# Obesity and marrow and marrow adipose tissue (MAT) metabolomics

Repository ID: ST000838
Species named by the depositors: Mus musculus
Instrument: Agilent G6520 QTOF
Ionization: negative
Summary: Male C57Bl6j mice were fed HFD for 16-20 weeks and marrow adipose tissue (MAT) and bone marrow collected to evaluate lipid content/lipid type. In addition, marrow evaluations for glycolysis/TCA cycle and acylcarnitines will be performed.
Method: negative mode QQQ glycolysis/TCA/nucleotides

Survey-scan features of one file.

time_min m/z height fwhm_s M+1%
6.09 314.810 1.2e3 50 -
6.09 131.045 1.1e3 21 -
6.09 732.551 1.0e3 7 -
6.09 692.665 9.4e2 70 -
6.09 786.467 9.4e2 40 -
6.09 310.790 8.3e2 33 -
6.09 842.432 8.2e2 21 -
6.10 542.628 2.1e3 75 -
6.10 544.624 1.7e3 73 -
6.10 316.807 1.6e3 62 -
6.10 424.713 1.5e3 28 -
6.10 434.721 1.2e3 50 -
6.10 651.527 1.2e3 25 -
6.10 668.553 1.1e3 58 -
6.10 1112.285 1.1e3 16 -
6.10 161.045 1.1e3 35 -
6.10 1002.292 1.1e3 21 -
6.10 1114.234 1.0e3 5 -
6.10 161.996 9.5e2 10 -
6.10 269.979 9.3e2 21 -
6.12 608.597 1.8e3 71 -
6.12 492.681 1.7e3 61 -
6.12 774.464 1.5e3 73 -
6.12 388.716 1.5e3 13 -
6.12 610.595 1.4e3 52 -
6.12 588.624 1.2e3 16 -
6.12 430.723 1.0e3 38 -
6.12 670.551 9.4e2 23 -
6.12 472.719 8.6e2 47 -
6.14 1086.238 2.0e3 16 -
6.15 606.598 1.7e3 63 -
6.15 482.673 1.7e3 74 -
6.15 552.636 1.3e3 65 -
6.15 590.613 1.0e3 14 -
6.15 280.981 8.6e2 5 -
6.15 838.420 8.1e2 42 -
6.17 488.680 1.2e3 32 -
6.17 908.419 1.1e3 11 -
6.17 1174.163 9.7e2 7 -
6.17 306.797 8.3e2 32 -
